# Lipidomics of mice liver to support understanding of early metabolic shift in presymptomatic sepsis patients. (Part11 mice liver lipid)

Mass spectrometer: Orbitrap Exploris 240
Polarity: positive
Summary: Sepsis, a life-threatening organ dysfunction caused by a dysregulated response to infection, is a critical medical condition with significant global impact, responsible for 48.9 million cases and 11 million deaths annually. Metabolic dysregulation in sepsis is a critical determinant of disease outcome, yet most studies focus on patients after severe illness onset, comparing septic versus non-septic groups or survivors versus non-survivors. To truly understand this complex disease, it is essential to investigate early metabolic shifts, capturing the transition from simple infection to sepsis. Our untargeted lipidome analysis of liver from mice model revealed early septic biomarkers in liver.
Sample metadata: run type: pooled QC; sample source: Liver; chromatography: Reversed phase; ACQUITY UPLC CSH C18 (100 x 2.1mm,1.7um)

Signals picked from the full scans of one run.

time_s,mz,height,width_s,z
912,990.273,1.2e6,4,2
912,1292.385,4.7e6,4,1
912,758.670,2.4e6,8,-
912,1471.960,2.1e6,5,1
912,1449.979,1.2e6,4,1
912,1348.447,5.8e5,3,1
912,1299.370,4.8e5,3,-
913,1493.938,5.6e5,4,1
915,841.246,3.8e6,4,2
915,1357.311,7.3e5,9,-
916,1438.456,1.3e6,3,1
916,1411.201,5.1e5,3,1
916,1493.022,5.0e5,5,1
916,1189.284,4.7e5,7,1
916,1411.253,4.1e5,3,1
916,1410.201,3.5e5,3,-
917,1452.465,9.9e5,4,1
917,1451.458,4.5e5,4,-
917,1411.660,4.3e5,3,1
918,1212.464,6.0e5,4,1
918,1188.284,3.7e5,6,-
918,1115.299,8.1e5,4,1
918,1114.298,7.1e5,4,-
920,1426.370,9.8e5,4,1
920,1027.783,2.3e6,4,2
920,1027.283,1.1e6,4,-
922,942.754,3.7e5,6,1
924,1366.404,2.4e6,4,1
924,1443.006,5.4e5,5,1
924,992.775,4.5e5,3,1
925,1128.316,3.2e6,4,1
925,1185.380,6.8e5,4,1
925,1184.378,5.5e5,4,-
926,1139.800,3.6e5,5,2
926,1469.022,2.7e6,5,1
926,1473.977,9.2e5,5,1
926,1451.994,3.6e5,5,1
927,1113.376,1.3e6,4,1
927,1112.376,1.1e6,4,-
928,1488.346,5.5e5,3,-
929,1064.292,1.0e6,4,2
931,1230.420,4.5e6,4,1
931,1286.484,5.5e5,3,1
932,842.723,5.4e5,7,1
932,1189.317,4.1e5,3,1
934,868.739,1.9e6,5,1
934,873.694,1.0e6,5,1
934,889.669,7.3e5,5,1
936,1441.423,1.7e6,3,1
936,1440.422,1.2e6,3,-
936,923.710,5.3e5,6,1
936,939.684,4.9e5,6,1
937,894.755,2.0e6,5,1
937,899.710,1.2e6,5,1
937,915.684,7.9e5,5,1
937,950.816,4.4e5,5,1
938,1101.302,7.9e5,4,2
938,944.770,2.6e6,5,1
938,1203.335,2.5e6,3,1
938,1202.334,2.0e6,3,-
938,949.726,1.5e6,5,1
938,965.700,1.4e6,5,1
938,1000.834,4.5e5,5,1
938,986.818,4.4e5,5,1
938,1258.397,3.7e5,3,1
938,972.801,3.7e5,5,1
940,1471.038,5.1e5,5,1
940,1186.394,6.4e5,4,1
944,1304.440,3.2e6,4,1
944,1361.502,5.9e5,3,1
944,1360.502,4.3e5,4,-
945,1138.811,1.3e6,4,2
945,1138.312,5.3e5,5,-
946,925.726,8.3e5,5,1
946,941.700,7.4e5,5,1
946,818.723,5.2e5,6,1
946,976.834,3.8e5,4,1
947,920.771,1.4e6,5,1
949,844.739,1.7e6,7,1
949,849.694,1.0e6,7,1
949,944.770,3.5e5,4,1
950,900.799,5.7e5,7,1
950,865.669,5.7e5,7,1
951,875.710,2.9e6,6,1
951,891.684,1.8e6,7,1
951,1276.353,1.6e6,4,1
951,926.816,1.4e6,7,1
951,912.801,8.9e5,7,1
952,870.755,5.1e6,6,1
952,917.700,3.2e6,4,1
952,1260.412,4.5e5,3,1
953,901.725,4.7e6,4,1
953,952.832,2.3e6,5,1
953,924.801,1.6e6,4,1
953,938.817,1.6e6,4,1
953,1175.820,1.0e6,4,2
953,1175.320,4.2e5,4,-
954,728.659,2.7e6,9,1
954,684.604,6.1e5,10,-
954,726.642,4.3e5,5,1
